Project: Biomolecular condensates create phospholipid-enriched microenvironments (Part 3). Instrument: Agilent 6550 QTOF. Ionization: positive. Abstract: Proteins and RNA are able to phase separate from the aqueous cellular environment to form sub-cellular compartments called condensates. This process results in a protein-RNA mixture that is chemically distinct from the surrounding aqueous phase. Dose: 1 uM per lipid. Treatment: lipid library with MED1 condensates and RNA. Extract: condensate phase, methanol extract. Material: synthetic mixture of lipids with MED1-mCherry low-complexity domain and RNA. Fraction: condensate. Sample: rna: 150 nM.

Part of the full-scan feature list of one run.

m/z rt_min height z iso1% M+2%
287.230 27.94 1.4e4 - - -
233.184 27.94 1.3e4 - - -
258.171 27.94 1.3e4 - - -
283.263 27.94 1.2e4 - - -
265.208 27.94 1.2e4 - - -
177.121 27.94 1.1e4 - - -
281.169 27.94 1.1e4 - - -
211.125 27.94 1.1e4 - - -
316.084 27.97 3.4e4 - - -
261.110 27.97 3.2e4 - - -
143.082 27.97 1.1e4 - - -
165.049 27.99 4.3e4 - - -
351.222 27.99 3.6e4 - - -
220.136 27.99 2.3e4 - - -
191.100 27.99 2.2e4 - - -
341.192 27.99 2.1e4 - - -
267.188 27.99 1.9e4 - - -
358.218 27.99 1.4e4 - - -
201.106 27.99 1.4e4 - - -
123.075 27.99 1.4e4 - - -
275.159 27.99 1.3e4 - - -
247.088 27.99 1.3e4 - - -
340.209 27.99 1.2e4 - - -
270.169 27.99 1.2e4 - - -
266.177 27.99 1.2e4 - - -
314.090 27.99 1.1e4 - - -
279.224 27.99 9.9e3 - - -
249.215 28.01 3.7e4 - - -
204.109 28.01 3.3e4 - - -
296.210 28.01 3.3e4 - - -
316.077 28.01 3.2e4 - - -
189.082 28.01 2.6e4 - - -
203.134 28.01 2.6e4 - - -
338.227 28.01 2.5e4 - - -
291.260 28.01 2.3e4 - - -
310.119 28.01 2.0e4 - - -
347.177 28.01 2.0e4 - - -
236.091 28.01 1.7e4 - - -
155.101 28.01 1.7e4 - - -
167.101 28.01 1.3e4 - - -
267.118 28.04 3.9e4 - - -
219.167 28.04 3.1e4 - - -
283.196 28.04 2.4e4 - - -
420.327 28.04 2.1e4 - - -
153.085 28.04 1.9e4 - - -
171.133 28.04 1.9e4 - - -
291.223 28.04 1.5e4 - - -
282.238 28.04 1.4e4 - - -
179.100 28.04 1.2e4 - - -
201.082 28.04 1.2e4 - - -
102.086 28.04 1.2e4 - - -
254.141 28.04 1.1e4 - - -
233.109 28.04 1.1e4 - - -
232.149 28.04 1.1e4 - - -
109.059 28.04 1.0e4 - - -
346.004 28.09 4.2e4 - - -
205.080 28.09 2.3e4 - - -
322.232 28.09 2.3e4 - - -
183.096 28.09 2.2e4 - - -
259.191 28.09 1.6e4 - - -
279.262 28.09 1.5e4 - - -
227.122 28.09 1.3e4 - - -
181.153 28.09 1.1e4 - - -
211.163 28.09 1.1e4 - - -
449.285 28.09 1.0e4 - - -
267.153 28.14 4.4e4 - - -
215.122 28.14 4.1e4 - - -
174.070 28.14 4.0e4 - - -
323.179 28.14 2.3e4 - - -
181.044 28.14 2.3e4 - - -
210.187 28.14 2.2e4 - - -
255.226 28.14 2.0e4 - - -
171.096 28.14 1.9e4 - - -
199.163 28.14 1.8e4 - - -
213.107 28.14 1.6e4 - - -
185.148 28.14 1.4e4 - - -
292.193 28.14 1.2e4 - - -
241.146 28.17 9.5e3 - - -
449.291 28.19 1.1e4 - - -
121.064 28.19 1.1e4 - - -
233.155 28.19 1.0e4 - - -
193.123 28.20 1.7e4 - - -
229.181 28.20 1.1e4 - - -
177.089 28.22 3.6e4 - - -
247.170 28.22 1.0e4 - - -
269.175 28.24 4.3e4 1 29 -
195.103 28.24 3.5e4 - - -
227.161 28.24 3.1e4 - - -
313.194 28.24 3.0e4 - - -
239.128 28.24 2.5e4 - - -
179.107 28.24 1.4e4 - - -
249.147 28.24 1.1e4 - - -
269.209 28.24 1.0e4 - - -
236.098 28.25 1.7e4 - - -
283.265 28.25 1.3e4 - - -
187.073 28.27 2.1e4 - - -
247.095 28.27 1.5e4 - - -
109.066 28.27 1.1e4 - - -
111.081 28.27 1.1e4 - - -
143.107 28.30 1.1e4 - - -
247.227 28.34 1.6e4 - - -
179.144 28.34 1.1e4 - - -
174.077 28.35 4.1e4 - - -
310.126 28.37 2.1e4 - - -
291.231 28.37 1.3e4 - - -
173.089 28.37 1.3e4 - - -
215.129 28.39 4.2e4 - - -
132.067 28.39 2.2e4 - - -
171.103 28.39 1.9e4 - - -
227.130 28.39 1.5e4 - - -
285.171 28.40 3.0e4 - - -
189.089 28.40 2.9e4 - - -
219.104 28.40 1.9e4 - - -
181.160 28.40 1.3e4 - - -
233.116 28.40 1.2e4 - - -
261.186 28.40 1.1e4 - - -
211.205 28.40 1.1e4 - - -
339.224 28.40 1.0e4 - - -
233.156 28.40 9.4e3 - - -
223.126 28.42 1.5e4 - - -
197.119 28.42 1.1e4 - - -
143.082 28.45 1.3e4 - - -
314.097 28.45 1.2e4 - - -
133.051 28.45 1.1e4 - - -
121.064 28.47 9.8e3 - - -
269.209 28.47 9.7e3 - - -
95.086 28.48 2.2e4 - - -
275.248 28.50 1.2e4 - - -
229.089 28.62 1.1e4 - - -
313.147 28.65 1.0e4 - - -
99.045 28.67 1.3e4 - - -
228.233 28.67 1.2e4 - - -
121.064 28.68 9.5e3 - - -
215.163 28.70 1.0e4 - - -
291.230 28.72 1.4e4 - - -
264.243 28.72 1.0e4 - - -
239.128 28.73 2.6e4 - - -
219.105 28.73 1.8e4 - - -
197.120 28.73 1.0e4 - - -
191.143 28.73 9.7e3 - - -
281.249 28.75 1.1e4 - - -
190.108 28.75 1.0e4 - - -
233.116 28.83 1.3e4 - - -
313.148 28.85 9.9e3 - - -
